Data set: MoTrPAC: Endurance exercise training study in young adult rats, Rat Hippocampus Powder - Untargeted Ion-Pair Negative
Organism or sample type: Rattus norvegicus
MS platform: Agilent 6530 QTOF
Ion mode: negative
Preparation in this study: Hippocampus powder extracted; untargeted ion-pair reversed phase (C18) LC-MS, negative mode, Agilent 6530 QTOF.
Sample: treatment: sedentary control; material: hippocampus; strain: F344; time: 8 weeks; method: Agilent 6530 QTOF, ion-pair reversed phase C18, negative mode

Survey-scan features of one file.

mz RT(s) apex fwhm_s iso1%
717.084 622 2.0e3 11 -
774.076 622 1.6e3 7 -
429.050 622 1.2e3 7 -
1065.138 622 1.0e3 5 -
752.094 623 4.5e3 7 23
695.101 623 4.5e3 8 32
730.113 623 3.2e3 8 36
1015.161 623 3.0e3 7 48
1043.155 623 3.0e3 6 -
643.079 623 2.2e3 6 23
637.122 623 2.2e3 4 31
991.135 623 2.2e3 7 -
572.219 623 1.7e3 6 39
1100.148 623 1.6e3 6 59
1196.107 623 1.6e3 7 -
1037.142 623 1.2e3 7 68
985.176 623 1.1e3 5 -
862.369 623 1.1e3 6 72
495.022 623 1.1e3 9 -
403.009 624 4.6e3 10 27
1078.167 624 4.4e3 6 41
667.108 624 4.2e3 7 27
949.212 624 4.0e3 5 28
941.214 624 4.0e3 5 45
410.043 624 3.8e3 6 20
650.148 624 3.6e3 6 -
1056.185 624 3.4e3 6 53
963.196 624 3.2e3 5 -
1180.116 624 2.4e3 7 -
1188.440 624 2.2e3 6 52
976.219 624 2.1e3 6 -
727.132 624 2.0e3 6 31
1166.459 624 1.9e3 6 47
1097.169 624 1.9e3 5 47
689.087 624 1.9e3 7 40
69.994 624 1.6e3 8 -
423.034 624 1.4e3 5 -
1094.159 624 1.2e3 6 68
1124.415 624 1.2e3 4 62
870.037 624 1.2e3 11 -
1013.122 624 1.2e3 4 -
969.153 624 1.1e3 5 -
768.085 624 1.1e3 7 -
1146.393 624 1.0e3 4 -
848.055 625 4.0e3 8 36
1158.133 625 3.9e3 6 32
146.046 625 3.5e3 4 -
1075.186 625 3.3e3 5 49
68.328 625 3.3e3 7 -
128.036 625 3.2e3 6 -
749.114 625 3.1e3 7 32
96.010 625 3.0e3 5 -
1174.129 625 2.7e3 8 62
933.247 625 2.5e3 5 54
95.350 625 2.2e3 4 -
95.253 625 2.1e3 6 -
226.036 625 1.8e3 4 -
401.059 625 1.6e3 7 -
407.068 625 1.3e3 6 -
95.158 625 1.2e3 6 -
959.226 625 1.2e3 7 -
95.540 625 1.2e3 6 -
840.389 625 1.1e3 5 53
68.162 626 4.6e3 7 -
68.078 626 3.5e3 7 -
68.411 626 2.2e3 7 -
70.163 626 1.9e3 7 -
854.044 626 1.9e3 8 -
70.078 626 1.7e3 8 -
68.494 626 1.5e3 6 -
67.996 626 1.5e3 7 -
97.353 626 1.3e3 7 -
809.036 626 1.3e3 9 -
97.451 626 1.3e3 6 -
97.258 626 1.0e3 9 -
69.910 627 1.3e3 8 -
806.369 627 1.1e3 7 -
71.845 627 9.9e2 6 -
1136.193 628 4.1e3 4 43
832.100 630 4.1e3 6 -
854.082 630 2.2e3 6 47
687.106 630 1.9e3 7 -
653.234 630 1.1e3 7 -
693.188 631 2.7e3 5 41
695.282 631 2.6e3 8 46
191.020 631 2.0e3 8 -
1007.043 631 1.5e3 8 -
237.008 631 1.4e3 5 -
830.189 632 3.2e3 6 38
874.152 632 2.4e3 6 -
896.125 632 1.2e3 6 -
1029.019 632 1.2e3 9 -
569.026 633 3.5e3 6 -
795.260 633 3.4e3 6 53
61.989 633 3.2e3 9 -
1013.056 633 3.1e3 7 -
798.236 633 2.8e3 4 36
1081.379 633 2.4e3 4 61
1035.045 633 2.1e3 5 43
1072.980 633 1.1e3 10 -
509.140 634 2.9e3 8 -
512.114 634 2.1e3 6 -
591.143 634 2.1e3 6 26
937.153 634 1.9e3 6 49
515.091 634 1.5e3 7 -
738.981 634 1.4e3 7 -
347.148 634 1.3e3 5 -
1056.989 634 1.1e3 7 -
675.987 634 1.1e3 6 -
883.209 634 1.0e3 4 -
654.004 635 2.1e3 7 -
1064.080 636 1.0e3 7 -
685.987 637 1.5e3 9 -
622.991 638 3.7e3 8 23
707.969 638 2.1e3 5 -
792.946 638 2.0e3 5 -
877.925 638 1.2e3 6 -
708.011 638 1.1e3 6 -
1108.047 638 1.0e3 7 -
708.123 639 4.6e3 6 31
793.099 639 2.5e3 6 -
771.117 639 1.7e3 7 -
878.074 639 1.1e3 8 -
645.015 639 1.1e3 8 -
891.109 642 2.9e3 6 33
533.174 642 2.3e3 6 25
543.965 642 1.6e3 12 -
976.086 642 1.6e3 5 41
771.069 642 1.3e3 7 -
828.112 643 2.8e3 5 -
1013.190 643 2.5e3 7 45
869.124 643 1.9e3 7 45
1035.171 643 1.4e3 7 52
504.940 644 1.8e3 8 -
463.115 644 1.1e3 6 -
482.961 646 2.4e3 9 -
1127.200 646 1.7e3 5 -
621.037 647 2.5e3 11 26
660.013 647 1.0e3 8 -
847.996 647 1.0e3 5 -
707.077 648 3.7e3 6 26
826.014 648 2.2e3 6 -
865.028 648 1.9e3 8 -
729.060 648 1.8e3 5 32
1050.128 648 1.4e3 7 75
747.089 648 1.1e3 5 -
1006.163 649 3.9e3 4 36
1028.146 649 3.7e3 5 38
419.987 649 2.6e3 5 -
1170.108 649 2.0e3 6 50
775.177 649 1.2e3 4 -
302.051 650 4.0e3 7 14
432.126 650 1.6e3 8 -
641.130 650 1.4e3 5 -
955.970 650 1.0e3 22 -
893.003 651 3.9e3 8 25
755.074 651 3.0e3 6 20
776.109 651 2.3e3 8 29
827.056 651 2.1e3 7 29
914.986 651 1.6e3 7 27
1087.132 651 1.3e3 4 -
879.967 651 1.0e3 5 -
521.006 652 1.3e3 5 -
603.957 653 3.0e3 7 18
739.203 653 1.9e3 12 -
558.900 653 1.3e3 15 54
1090.884 653 1.1e3 8 -
697.153 653 1.1e3 9 -
1050.938 654 3.4e3 5 33
766.066 654 2.5e3 9 35
1065.896 654 2.5e3 9 40
1072.921 654 1.8e3 7 47
561.908 654 1.8e3 6 -
1068.905 654 1.7e3 7 57
625.942 654 1.6e3 10 -
621.928 654 1.5e3 10 -
587.978 654 1.4e3 9 -
621.892 654 1.0e3 15 -
549.952 655 2.9e3 10 -
1100.910 655 2.2e3 8 31
1094.902 655 1.4e3 6 -
1028.980 655 1.2e3 8 -
606.934 655 1.2e3 8 -
1087.877 655 1.0e3 8 -
793.927 656 1.6e3 5 -
1122.893 656 1.3e3 8 55
815.911 656 1.2e3 4 -
612.947 657 4.2e3 11 20
652.047 657 3.7e3 8 32
634.931 657 2.5e3 10 -
771.947 657 1.7e3 7 -
768.179 657 1.0e3 7 -
719.907 658 1.4e3 15 -
889.861 658 1.0e3 18 -
697.921 658 1.0e3 8 -
662.216 661 1.2e3 8 47
804.885 661 1.1e3 18 -
663.048 662 1.5e3 7 -
462.192 662 1.2e3 8 -
449.105 664 1.2e3 6 -
571.852 666 1.2e3 9 -
194.989 672 3.6e3 4 -
84.991 672 2.6e3 6 -
178.977 672 2.4e3 10 -
131.945 672 1.9e3 9 -
241.010 672 1.6e3 11 -
132.924 673 3.1e3 15 -
443.182 673 1.7e3 8 -
459.197 673 1.0e3 8 -
130.993 673 1.0e3 15 -
112.986 675 2.4e3 12 -
1124.086 676 4.5e3 9 53
1146.068 676 2.1e3 8 61
226.995 676 1.5e3 32 -
1159.101 677 4.6e3 7 41
838.128 677 1.8e3 6 32
377.190 677 1.8e3 10 -
395.149 677 1.2e3 37 -
226.994 678 1.3e3 14 -
100.934 680 1.6e3 12 -
115.921 681 2.0e3 23 -
1015.004 681 1.2e3 7 -
1106.279 681 1.1e3 8 -
327.196 682 3.1e3 20 -
982.023 682 2.2e3 9 -
999.317 682 2.1e3 8 55
892.073 682 1.5e3 8 46
1193.624 682 1.4e3 6 77
908.044 682 1.3e3 9 -
886.061 682 1.3e3 7 43
852.139 682 1.2e3 4 -
1182.630 682 1.2e3 4 98
917.028 682 1.1e3 5 -
889.030 682 1.0e3 8 -
1084.293 683 1.3e3 6 51
99.926 683 1.2e3 14 -
1191.255 683 1.1e3 9 39
1040.036 684 1.0e3 38 -
1022.037 688 4.1e3 7 31
1107.015 688 2.5e3 8 35
1191.993 688 1.8e3 8 37
915.077 689 4.4e3 7 31
1041.331 689 1.2e3 6 -
402.298 690 1.9e3 11 -
1162.307 690 1.3e3 4 38
339.302 690 1.3e3 12 -
913.915 690 1.0e3 6 70
372.214 691 2.3e3 9 27
1055.346 691 2.0e3 5 54
366.265 692 2.7e3 10 -
910.151 692 1.7e3 6 49
399.323 693 2.8e3 8 24
612.249 695 2.0e3 7 40
491.200 696 1.2e3 9 -
168.990 700 2.7e3 7 -
477.185 701 3.1e3 5 17
316.921 703 1.8e3 19 -
201.022 706 1.3e3 7 -
357.312 708 1.5e3 9 -
161.914 708 1.0e3 14 -
259.001 708 1.0e3 21 -
822.134 709 1.6e3 6 41
485.336 712 1.1e3 11 -
403.299 713 2.0e3 6 -
808.599 713 1.1e3 25 -
339.302 714 3.5e3 10 26
1166.696 714 1.3e3 36 -
244.986 715 2.3e3 12 -
276.990 715 1.0e3 13 -
509.190 717 1.3e3 10 -
343.262 717 1.3e3 10 -
911.765 718 1.8e3 26 -
996.742 719 1.6e3 33 -
131.945 721 1.1e3 20 -
656.832 722 2.4e3 22 -
571.854 722 1.9e3 29 -
401.899 722 1.7e3 14 -
826.787 725 1.7e3 27 -
1081.719 725 1.6e3 27 -
432.272 726 2.7e3 10 22
357.312 726 1.5e3 9 -
858.129 727 1.1e3 8 -
836.149 728 2.3e3 6 53
741.809 728 2.3e3 23 -
1141.341 729 2.8e3 6 58
1163.325 729 1.5e3 7 60
400.327 729 1.0e3 9 -
231.944 731 1.3e3 25 -
469.029 732 1.9e3 7 -
554.006 732 1.8e3 4 -
551.032 732 1.7e3 5 -
472.003 732 1.6e3 7 -
511.018 732 1.1e3 16 -
390.001 732 1.0e3 7 -
633.035 733 1.0e3 10 -
505.002 734 1.4e3 20 -
422.998 735 1.2e3 28 -
621.001 735 1.1e3 10 -
225.927 736 2.5e3 16 -
547.992 736 1.9e3 11 29
538.999 736 1.4e3 13 -
669.010 736 1.3e3 16 -
219.978 736 1.0e3 12 -
703.004 736 9.9e2 12 -
545.015 737 2.1e3 15 -
465.987 737 1.9e3 9 -
627.019 737 1.6e3 16 -
589.978 737 1.6e3 22 -
430.330 737 1.5e3 11 -
276.993 737 1.2e3 15 -
389.241 737 1.2e3 11 -
507.975 737 1.2e3 10 -
498.981 737 1.1e3 8 -
580.989 737 1.1e3 13 -
463.013 738 3.1e3 12 21
381.009 738 1.3e3 15 -
374.992 738 1.3e3 6 -
262.976 738 1.2e3 10 -
299.006 738 1.1e3 13 -
662.989 739 1.7e3 5 -
310.904 739 1.1e3 13 -
587.007 740 1.8e3 28 -
629.992 740 1.3e3 11 -
744.996 740 1.0e3 12 -
650.816 740 1.0e3 12 -
217.003 743 1.2e3 15 -
1181.373 744 1.0e3 7 90
414.261 747 2.3e3 9 39
280.157 748 1.1e3 9 -
294.985 755 1.2e3 9 -
655.024 756 1.1e3 8 -
486.875 756 1.1e3 8 -
627.024 760 1.4e3 10 -
545.027 760 1.1e3 9 -
484.376 761 1.1e3 6 -
637.026 761 1.0e3 4 -
399.323 762 1.3e3 24 -
633.026 763 1.1e3 10 -
565.025 763 1.0e3 7 -
339.303 766 1.1e3 26 -
645.018 767 1.1e3 8 -
589.039 767 1.1e3 23 -
777.057 767 1.0e3 13 -
581.024 768 1.1e3 23 -
629.030 769 1.1e3 16 -
623.039 769 1.0e3 9 -
597.035 770 1.3e3 20 -
657.040 770 1.0e3 7 -
609.036 771 1.3e3 13 57
721.029 771 1.2e3 6 -
667.033 771 1.2e3 24 -
431.286 771 1.1e3 6 -
513.996 771 1.1e3 19 -
474.235 771 1.0e3 8 -
795.035 771 1.0e3 9 -
697.072 771 1.0e3 7 -
711.025 771 9.9e2 10 -
505.011 772 1.3e3 13 -
695.019 772 1.1e3 9 -
559.040 772 1.1e3 11 -
619.029 773 1.2e3 14 -
630.037 773 1.2e3 5 -
741.049 774 1.4e3 4 -
753.035 774 1.3e3 13 -
613.023 774 1.2e3 12 -
701.029 774 1.1e3 8 -
569.033 774 9.9e2 13 -
595.034 775 1.6e3 40 -
761.048 775 1.2e3 10 -
583.028 776 1.4e3 7 -
799.029 776 1.1e3 9 -
699.043 776 9.9e2 6 -
625.027 777 1.2e3 8 -
575.039 777 1.1e3 24 -
561.033 777 1.0e3 6 -
401.338 777 1.0e3 6 -
617.027 778 1.1e3 10 -
474.981 778 1.1e3 24 -
659.035 779 1.4e3 22 -
727.036 779 1.4e3 15 -
527.037 779 1.0e3 10 -
558.328 780 2.9e3 7 -
555.354 780 1.6e3 5 -
545.023 780 1.4e3 12 -
627.027 780 1.4e3 12 53
809.041 780 1.2e3 10 -
723.033 781 1.5e3 10 -
657.031 781 1.4e3 12 -
635.035 781 1.4e3 4 -
693.036 781 1.4e3 24 -
787.054 781 1.1e3 12 -
531.030 781 1.1e3 7 -
428.276 783 1.3e3 12 -
143.992 783 1.3e3 16 -
827.041 783 1.2e3 18 -
713.041 784 1.5e3 13 -
701.039 784 1.5e3 7 -
653.040 784 1.4e3 13 -
696.038 784 1.2e3 6 -
865.029 784 1.1e3 9 -
